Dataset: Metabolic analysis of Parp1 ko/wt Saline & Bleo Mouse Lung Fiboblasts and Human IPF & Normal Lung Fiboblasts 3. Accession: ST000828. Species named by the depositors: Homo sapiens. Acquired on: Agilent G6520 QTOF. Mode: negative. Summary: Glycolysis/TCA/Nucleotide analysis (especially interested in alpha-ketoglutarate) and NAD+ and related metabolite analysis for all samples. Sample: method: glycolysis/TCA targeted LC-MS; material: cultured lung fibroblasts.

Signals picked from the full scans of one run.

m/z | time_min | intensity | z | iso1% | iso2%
978.977 | 7.74 | 8.3e2 | - | - | -
242.171 | 7.74 | 7.8e2 | - | - | -
952.017 | 7.74 | 5.0e2 | - | - | -
840.003 | 7.74 | 4.9e2 | - | - | -
269.244 | 7.75 | 7.9e2 | - | - | -
181.006 | 7.75 | 6.5e2 | - | - | -
235.179 | 7.77 | 9.4e2 | - | - | -
177.041 | 7.77 | 8.6e2 | - | - | -
152.932 | 7.77 | 6.5e2 | - | - | -
270.206 | 7.79 | 9.3e2 | - | - | -
347.009 | 7.79 | 7.9e2 | - | - | -
960.977 | 7.80 | 5.4e2 | - | - | -
388.131 | 7.84 | 6.7e2 | - | - | -
858.967 | 7.84 | 6.1e2 | - | - | -
155.004 | 7.84 | 5.7e2 | - | - | -
388.818 | 7.84 | 5.1e2 | - | - | -
225.076 | 7.85 | 7.4e2 | - | - | -
265.149 | 7.85 | 6.7e2 | - | - | -
329.093 | 7.87 | 6.8e2 | - | - | -
211.063 | 7.87 | 6.6e2 | - | - | -
277.049 | 7.87 | 6.4e2 | - | - | -
242.178 | 7.87 | 5.8e2 | - | - | -
709.935 | 7.87 | 5.2e2 | - | - | -
469.950 | 7.87 | 5.2e2 | - | - | -
417.075 | 7.89 | 6.9e2 | - | - | -
115.039 | 7.90 | 5.2e2 | - | - | -
441.333 | 7.92 | 7.1e2 | - | - | -
303.233 | 7.92 | 6.3e2 | - | - | -
347.090 | 7.92 | 5.5e2 | - | - | -
271.085 | 7.94 | 9.2e2 | - | - | -
423.091 | 7.94 | 8.9e2 | - | - | -
265.144 | 7.94 | 6.3e2 | - | - | -
187.096 | 7.94 | 5.9e2 | - | - | -
593.976 | 7.95 | 8.9e2 | - | - | -
210.932 | 7.95 | 7.3e2 | - | - | -
883.996 | 7.95 | 7.2e2 | - | - | -
113.020 | 7.95 | 7.0e2 | - | - | -
158.081 | 7.95 | 5.3e2 | - | - | -
715.977 | 7.97 | 1.0e3 | - | - | -
197.807 | 7.97 | 5.3e2 | - | - | -
978.976 | 7.99 | 9.0e2 | - | - | -
269.249 | 7.99 | 6.6e2 | - | - | -
211.067 | 7.99 | 6.5e2 | - | - | -
387.011 | 7.99 | 5.0e2 | - | - | -
177.041 | 8.00 | 8.6e2 | - | - | -
316.063 | 8.00 | 8.4e2 | - | - | -
130.994 | 8.00 | 5.6e2 | - | - | -
130.085 | 8.00 | 5.6e2 | - | - | -
249.973 | 8.02 | 5.8e2 | - | - | -
225.079 | 8.04 | 8.0e2 | - | - | -
303.228 | 8.04 | 5.3e2 | - | - | -
223.023 | 8.05 | 6.7e2 | - | - | -
469.941 | 8.05 | 6.3e2 | - | - | -
603.957 | 8.07 | 9.4e2 | - | - | -
174.990 | 8.07 | 8.1e2 | - | - | -
92.927 | 8.07 | 7.1e2 | - | - | -
709.941 | 8.07 | 6.2e2 | - | - | -
225.084 | 8.09 | 6.5e2 | - | - | -
142.019 | 8.09 | 5.7e2 | - | - | -
279.230 | 8.09 | 4.8e2 | - | - | -
250.039 | 8.12 | 8.4e2 | - | - | -
258.919 | 8.12 | 7.7e2 | - | - | -
293.176 | 8.12 | 5.0e2 | - | - | -
329.089 | 8.14 | 6.8e2 | - | - | -
330.920 | 8.14 | 5.2e2 | - | - | -
305.021 | 8.17 | 1.0e3 | - | - | -
151.051 | 8.17 | 6.0e2 | - | - | -
195.035 | 8.17 | 5.9e2 | - | - | -
181.007 | 8.17 | 5.5e2 | - | - | -
725.524 | 8.17 | 5.2e2 | - | - | -
269.244 | 8.19 | 8.5e2 | - | - | -
999.017 | 8.19 | 7.1e2 | - | - | -
828.987 | 8.19 | 6.3e2 | - | - | -
469.946 | 8.19 | 5.0e2 | - | - | -
305.248 | 8.20 | 6.7e2 | - | - | -
339.027 | 8.22 | 6.1e2 | - | - | -
303.228 | 8.22 | 5.7e2 | - | - | -
210.930 | 8.23 | 6.8e2 | - | - | -
223.023 | 8.23 | 6.5e2 | - | - | -
211.064 | 8.25 | 6.5e2 | - | - | -
286.101 | 8.27 | 6.0e2 | - | - | -
941.000 | 8.28 | 1.1e3 | - | - | -
347.009 | 8.28 | 9.1e2 | - | - | -
593.978 | 8.28 | 7.0e2 | - | - | -
113.021 | 8.28 | 6.8e2 | - | - | -
387.020 | 8.28 | 6.0e2 | - | - | -
423.094 | 8.30 | 7.6e2 | - | - | -
271.082 | 8.32 | 8.1e2 | - | - | -
250.041 | 8.32 | 7.1e2 | - | - | -
417.067 | 8.33 | 8.2e2 | - | - | -
357.933 | 8.33 | 6.3e2 | - | - | -
329.090 | 8.35 | 6.3e2 | - | - | -
330.915 | 8.37 | 6.5e2 | - | - | -
347.091 | 8.37 | 5.6e2 | - | - | -
116.073 | 8.38 | 5.2e2 | - | - | -
197.806 | 8.38 | 4.9e2 | - | - | -
176.987 | 8.42 | 1.0e3 | - | - | -
213.183 | 8.42 | 4.8e2 | - | - | -
262.060 | 8.45 | 8.0e2 | - | - | -
481.961 | 8.45 | 6.7e2 | - | - | -
1005.009 | 8.45 | 5.0e2 | - | - | -
429.016 | 8.45 | 4.9e2 | - | - | -
177.039 | 8.47 | 8.7e2 | - | - | -
271.085 | 8.47 | 8.5e2 | - | - | -
388.134 | 8.47 | 7.7e2 | - | - | -
211.064 | 8.47 | 6.8e2 | - | - | -
325.015 | 8.48 | 6.8e2 | - | - | -
116.070 | 8.48 | 5.2e2 | - | - | -
277.044 | 8.50 | 5.4e2 | - | - | -
280.149 | 8.50 | 5.1e2 | - | - | -
1046.000 | 8.52 | 7.7e2 | - | - | -
250.037 | 8.52 | 6.9e2 | - | - | -
303.232 | 8.52 | 6.3e2 | - | - | -
858.976 | 8.55 | 6.2e2 | - | - | -
286.105 | 8.55 | 5.9e2 | - | - | -
280.152 | 8.55 | 5.4e2 | - | - | -
181.004 | 8.55 | 5.2e2 | - | - | -
130.087 | 8.57 | 9.1e2 | - | - | -
137.892 | 8.57 | 6.2e2 | - | - | -
423.087 | 8.58 | 6.5e2 | - | - | -
249.973 | 8.58 | 6.3e2 | - | - | -
357.931 | 8.60 | 7.3e2 | - | - | -
151.050 | 8.60 | 4.8e2 | - | - | -
225.078 | 8.62 | 6.3e2 | - | - | -
138.020 | 8.62 | 5.2e2 | - | - | -
316.062 | 8.63 | 9.3e2 | - | - | -
329.092 | 8.63 | 7.6e2 | - | - | -
262.057 | 8.65 | 6.0e2 | - | - | -
286.102 | 8.65 | 5.3e2 | - | - | -
174.991 | 8.67 | 9.0e2 | - | - | -
994.031 | 8.67 | 7.1e2 | - | - | -
311.168 | 8.67 | 7.0e2 | - | - | -
293.178 | 8.68 | 6.1e2 | - | - | -
709.939 | 8.68 | 5.8e2 | - | - | -
347.008 | 8.70 | 1.1e3 | - | - | -
177.039 | 8.70 | 8.6e2 | - | - | -
339.027 | 8.70 | 6.6e2 | - | - | -
725.519 | 8.70 | 4.9e2 | - | - | -
211.065 | 8.72 | 7.8e2 | - | - | -
276.048 | 8.73 | 8.3e2 | - | - | -
113.021 | 8.73 | 7.3e2 | - | - | -
882.996 | 8.73 | 5.4e2 | - | - | -
142.020 | 8.75 | 7.9e2 | - | - | -
715.969 | 8.75 | 7.7e2 | - | - | -
757.982 | 8.75 | 7.2e2 | - | - | -
709.946 | 8.75 | 7.1e2 | - | - | -
201.038 | 8.75 | 5.3e2 | - | - | -
152.932 | 8.77 | 5.7e2 | - | - | -
417.072 | 8.78 | 9.6e2 | - | - | -
317.089 | 8.78 | 6.0e2 | - | - | -
279.230 | 8.78 | 5.0e2 | - | - | -
129.091 | 8.80 | 1.1e3 | - | - | -
199.168 | 8.80 | 7.4e2 | - | - | -
435.084 | 8.82 | 8.5e2 | - | - | -
271.084 | 8.82 | 8.5e2 | - | - | -
1010.020 | 8.82 | 5.8e2 | - | - | -
969.001 | 8.82 | 5.4e2 | - | - | -
331.098 | 8.82 | 4.9e2 | - | - | -
116.929 | 8.83 | 8.7e2 | - | - | -
265.147 | 8.83 | 6.4e2 | - | - | -
210.934 | 8.83 | 6.3e2 | - | - | -
299.002 | 8.85 | 9.9e2 | - | - | -
174.993 | 8.85 | 9.4e2 | - | - | -
262.060 | 8.85 | 8.5e2 | - | - | -
345.010 | 8.85 | 5.5e2 | - | - | -
210.931 | 8.86 | 6.9e2 | - | - | -
960.983 | 8.86 | 6.0e2 | - | - | -
387.020 | 8.86 | 5.4e2 | - | - | -
189.010 | 8.86 | 4.8e2 | - | - | -
195.031 | 8.88 | 5.6e2 | - | - | -
325.019 | 8.90 | 7.2e2 | - | - | -
276.052 | 8.91 | 6.4e2 | - | - | -
192.956 | 8.91 | 5.0e2 | - | - | -
329.098 | 8.93 | 5.9e2 | - | - | -
417.074 | 8.96 | 7.6e2 | - | - | -
423.094 | 8.98 | 7.7e2 | 1 | 38 | -
115.039 | 8.98 | 6.2e2 | - | - | -
339.032 | 9.00 | 5.3e2 | - | - | -
187.098 | 9.00 | 5.1e2 | - | - | -
174.991 | 9.01 | 8.7e2 | - | - | -
183.004 | 9.01 | 6.4e2 | - | - | -
181.003 | 9.01 | 5.7e2 | - | - | -
796.025 | 9.03 | 9.8e2 | - | - | -
715.968 | 9.03 | 8.0e2 | - | - | -
286.103 | 9.03 | 5.6e2 | - | - | -
130.088 | 9.05 | 7.0e2 | - | - | -
603.959 | 9.05 | 6.4e2 | - | - | -
176.987 | 9.06 | 7.7e2 | - | - | -
92.927 | 9.06 | 6.8e2 | - | - | -
262.057 | 9.08 | 7.4e2 | - | - | -
194.055 | 9.08 | 5.6e2 | - | - | -
856.984 | 9.10 | 1.0e3 | - | - | -
330.917 | 9.10 | 5.1e2 | - | - | -
250.042 | 9.11 | 9.3e2 | - | - | -
593.980 | 9.11 | 5.6e2 | - | - | -
345.010 | 9.11 | 5.4e2 | - | - | -
325.014 | 9.13 | 9.1e2 | - | - | -
481.962 | 9.13 | 6.5e2 | - | - | -
994.034 | 9.13 | 6.2e2 | - | - | -
211.067 | 9.13 | 5.9e2 | - | - | -
828.988 | 9.13 | 5.7e2 | - | - | -
185.155 | 9.13 | 5.4e2 | - | - | -
152.932 | 9.15 | 7.2e2 | - | - | -
277.049 | 9.18 | 6.5e2 | - | - | -
884.005 | 9.20 | 6.6e2 | - | - | -
303.228 | 9.21 | 5.2e2 | - | - | -
250.039 | 9.23 | 9.8e2 | - | - | -
299.003 | 9.23 | 9.8e2 | - | - | -
429.007 | 9.25 | 5.1e2 | - | - | -
194.902 | 9.26 | 7.6e2 | - | - | -
329.098 | 9.26 | 5.9e2 | - | - | -
709.943 | 9.28 | 6.9e2 | - | - | -
192.956 | 9.28 | 6.2e2 | - | - | -
115.039 | 9.28 | 5.6e2 | - | - | -
210.931 | 9.30 | 1.0e3 | - | - | -
298.997 | 9.30 | 7.8e2 | - | - | -
276.052 | 9.31 | 8.5e2 | - | - | -
305.246 | 9.31 | 6.0e2 | - | - | -
249.973 | 9.31 | 5.5e2 | - | - | -
137.890 | 9.33 | 6.0e2 | - | - | -
450.105 | 9.33 | 5.6e2 | - | - | -
286.103 | 9.33 | 5.4e2 | - | - | -
232.923 | 9.33 | 4.9e2 | - | - | -
423.089 | 9.35 | 8.2e2 | - | - | -
242.174 | 9.35 | 8.1e2 | - | - | -
269.246 | 9.35 | 7.7e2 | - | - | -
142.018 | 9.35 | 7.7e2 | - | - | -
197.806 | 9.35 | 6.3e2 | - | - | -
339.030 | 9.35 | 6.2e2 | - | - | -
422.106 | 9.35 | 6.0e2 | - | - | -
258.918 | 9.38 | 9.2e2 | - | - | -
158.082 | 9.38 | 7.6e2 | - | - | -
347.085 | 9.38 | 7.2e2 | - | - | -
709.935 | 9.40 | 5.8e2 | - | - | -
262.057 | 9.41 | 6.6e2 | - | - | -
271.083 | 9.43 | 8.4e2 | - | - | -
269.244 | 9.44 | 7.7e2 | - | - | -
417.070 | 9.46 | 7.4e2 | - | - | -
176.990 | 9.46 | 7.1e2 | - | - | -
199.169 | 9.48 | 6.3e2 | - | - | -
214.145 | 9.49 | 9.0e2 | - | - | -
345.004 | 9.49 | 6.0e2 | - | - | -
882.019 | 9.49 | 5.4e2 | - | - | -
210.933 | 9.51 | 7.7e2 | - | - | -
235.178 | 9.51 | 7.4e2 | - | - | -
715.974 | 9.51 | 6.8e2 | - | - | -
177.036 | 9.51 | 6.6e2 | - | - | -
185.153 | 9.51 | 6.4e2 | - | - | -
897.017 | 9.53 | 8.8e2 | - | - | -
978.976 | 9.53 | 8.0e2 | - | - | -
187.095 | 9.53 | 7.1e2 | - | - | -
322.966 | 9.53 | 5.6e2 | - | - | -
417.073 | 9.54 | 8.2e2 | - | - | -
211.066 | 9.54 | 6.0e2 | - | - | -
116.070 | 9.54 | 5.3e2 | - | - | -
150.933 | 9.56 | 5.7e2 | - | - | -
262.061 | 9.58 | 8.0e2 | - | - | -
329.091 | 9.58 | 6.9e2 | - | - | -
437.105 | 9.58 | 5.3e2 | - | - | -
866.006 | 9.58 | 4.9e2 | - | - | -
195.032 | 9.59 | 7.8e2 | - | - | -
347.012 | 9.59 | 4.8e2 | - | - | -
305.246 | 9.61 | 6.5e2 | - | - | -
181.008 | 9.61 | 6.5e2 | - | - | -
1034.983 | 9.61 | 6.3e2 | - | - | -
1010.014 | 9.61 | 5.0e2 | - | - | -
152.001 | 9.63 | 9.3e2 | - | - | -
423.091 | 9.63 | 8.7e2 | 1 | 45 | 40
299.000 | 9.63 | 8.7e2 | - | - | -
265.148 | 9.63 | 6.0e2 | - | - | -
357.930 | 9.63 | 5.3e2 | - | - | -
293.173 | 9.63 | 5.1e2 | - | - | -
192.958 | 9.63 | 4.9e2 | - | - | -
276.049 | 9.64 | 9.6e2 | - | - | -
330.917 | 9.64 | 5.8e2 | - | - | -
113.021 | 9.66 | 6.9e2 | - | - | -
183.004 | 9.66 | 6.4e2 | - | - | -
345.012 | 9.66 | 6.1e2 | - | - | -
909.054 | 9.66 | 5.9e2 | - | - | -
271.156 | 9.66 | 5.7e2 | - | - | -
884.007 | 9.66 | 5.5e2 | - | - | -
171.102 | 9.68 | 1.1e3 | - | - | -
325.013 | 9.68 | 7.4e2 | - | - | -
197.805 | 9.68 | 6.3e2 | - | - | -
137.891 | 9.68 | 6.0e2 | - | - | -
232.924 | 9.68 | 5.3e2 | - | - | -
132.898 | 9.69 | 7.3e2 | - | - | -
138.020 | 9.69 | 6.5e2 | - | - | -
250.040 | 9.71 | 8.4e2 | - | - | -
435.080 | 9.71 | 7.5e2 | - | - | -
116.075 | 9.71 | 6.9e2 | - | - | -
249.972 | 9.71 | 6.8e2 | - | - | -
340.997 | 9.71 | 5.6e2 | - | - | -
293.176 | 9.71 | 4.9e2 | - | - | -
129.091 | 9.74 | 9.5e2 | - | - | -
796.020 | 9.74 | 8.1e2 | - | - | -
92.928 | 9.74 | 6.0e2 | - | - | -
251.036 | 9.74 | 5.0e2 | - | - | -
176.987 | 9.76 | 7.6e2 | - | - | -
422.109 | 9.76 | 5.3e2 | - | - | -
142.018 | 9.78 | 6.6e2 | - | - | -
249.975 | 9.78 | 5.4e2 | - | - | -
1008.008 | 9.79 | 9.6e2 | - | - | -
299.002 | 9.79 | 7.5e2 | - | - | -
181.003 | 9.79 | 5.1e2 | - | - | -
1063.016 | 9.81 | 6.1e2 | - | - | -
192.069 | 9.84 | 5.6e2 | - | - | -
177.038 | 9.86 | 7.8e2 | - | - | -
271.085 | 9.88 | 7.0e2 | - | - | -
293.175 | 9.89 | 6.5e2 | - | - | -
345.006 | 9.89 | 4.9e2 | - | - | -
1007.989 | 9.93 | 7.0e2 | - | - | -
286.102 | 9.94 | 4.8e2 | - | - | -
331.098 | 9.98 | 5.6e2 | - | - | -
425.088 | 9.98 | 4.9e2 | - | - | -
194.903 | 9.99 | 9.7e2 | - | - | -
235.179 | 9.99 | 9.1e2 | - | - | -
435.085 | 10.01 | 5.8e2 | - | - | -
999.010 | 10.02 | 5.2e2 | - | - | -
982.290 | 10.04 | 7.7e2 | - | - | -
380.990 | 10.06 | 6.7e2 | - | - | -
253.216 | 10.07 | 1.0e3 | - | - | -
1063.020 | 10.07 | 5.6e2 | - | - | -
130.087 | 10.07 | 5.3e2 | - | - | -
994.021 | 10.09 | 5.1e2 | - | - | -
158.081 | 10.09 | 5.0e2 | - | - | -
199.169 | 10.11 | 7.1e2 | - | - | -
437.097 | 10.12 | 4.9e2 | - | - | -
258.919 | 10.14 | 1.1e3 | - | - | -
129.088 | 10.14 | 7.2e2 | - | - | -
187.092 | 10.14 | 4.9e2 | - | - | -
603.954 | 10.16 | 5.6e2 | - | - | -
994.035 | 10.16 | 5.1e2 | - | - | -
593.974 | 10.16 | 4.9e2 | - | - | -
192.956 | 10.16 | 4.8e2 | - | - | -
174.990 | 10.19 | 8.8e2 | - | - | -
199.167 | 10.19 | 8.5e2 | - | - | -
242.174 | 10.19 | 6.9e2 | - | - | -
1034.985 | 10.19 | 6.0e2 | - | - | -
345.012 | 10.19 | 5.9e2 | - | - | -
347.009 | 10.19 | 5.7e2 | - | - | -
1063.023 | 10.19 | 5.7e2 | - | - | -
357.935 | 10.19 | 5.5e2 | - | - | -
269.245 | 10.21 | 7.9e2 | - | - | -
329.090 | 10.22 | 6.4e2 | - | - | -
223.017 | 10.24 | 8.7e2 | - | - | -
317.087 | 10.24 | 5.2e2 | - | - | -
187.098 | 10.24 | 4.9e2 | - | - | -
177.037 | 10.26 | 7.8e2 | - | - | -
347.092 | 10.26 | 5.0e2 | - | - | -
271.083 | 10.27 | 8.3e2 | - | - | -
388.129 | 10.27 | 8.2e2 | - | - | -
435.083 | 10.27 | 7.9e2 | - | - | -
195.810 | 10.27 | 6.9e2 | - | - | -
210.931 | 10.29 | 1.0e3 | - | - | -
329.096 | 10.29 | 6.1e2 | - | - | -
137.889 | 10.29 | 5.2e2 | - | - | -
218.003 | 10.29 | 4.9e2 | - | - | -
1176.232 | 10.31 | 9.8e2 | - | - | -
423.092 | 10.31 | 7.2e2 | - | - | -
142.020 | 10.31 | 6.2e2 | - | - | -
603.965 | 10.31 | 5.5e2 | - | - | -
176.987 | 10.31 | 5.4e2 | - | - | -
277.050 | 10.32 | 5.3e2 | - | - | -
191.021 | 10.32 | 5.1e2 | - | - | -
171.101 | 10.34 | 1.0e3 | - | - | -
299.001 | 10.34 | 9.9e2 | - | - | -
994.037 | 10.34 | 5.4e2 | - | - | -
192.958 | 10.36 | 6.6e2 | - | - | -
330.918 | 10.37 | 8.6e2 | - | - | -
317.089 | 10.37 | 5.1e2 | - | - | -
271.155 | 10.39 | 8.0e2 | - | - | -
199.803 | 10.39 | 5.5e2 | - | - | -
422.106 | 10.41 | 5.8e2 | - | - | -
1008.014 | 10.42 | 8.6e2 | - | - | -
213.186 | 10.42 | 6.1e2 | - | - | -
195.811 | 10.42 | 5.5e2 | - | - | -
305.246 | 10.42 | 5.5e2 | - | - | -
1063.020 | 10.42 | 5.3e2 | - | - | -
210.933 | 10.44 | 9.3e2 | - | - | -
329.091 | 10.44 | 5.8e2 | - | - | -
191.017 | 10.44 | 5.5e2 | - | - | -
242.176 | 10.44 | 5.4e2 | - | - | -
160.841 | 10.44 | 5.2e2 | - | - | -
92.926 | 10.46 | 5.9e2 | - | - | -
450.102 | 10.46 | 5.2e2 | - | - | -
882.021 | 10.46 | 5.1e2 | - | - | -
174.992 | 10.47 | 6.7e2 | - | - | -
138.018 | 10.47 | 5.4e2 | - | - | -
176.988 | 10.47 | 5.2e2 | - | - | -
187.093 | 10.52 | 6.2e2 | - | - | -
265.147 | 10.52 | 5.1e2 | - | - | -
177.035 | 10.54 | 5.2e2 | - | - | -
271.083 | 10.56 | 1.0e3 | - | - | -
339.026 | 10.56 | 6.5e2 | - | - | -
116.928 | 10.56 | 5.6e2 | - | - | -
125.042 | 10.59 | 1.0e3 | - | - | -
270.943 | 10.59 | 7.8e2 | - | - | -
709.941 | 10.59 | 6.4e2 | - | - | -
253.215 | 10.60 | 9.3e2 | - | - | -
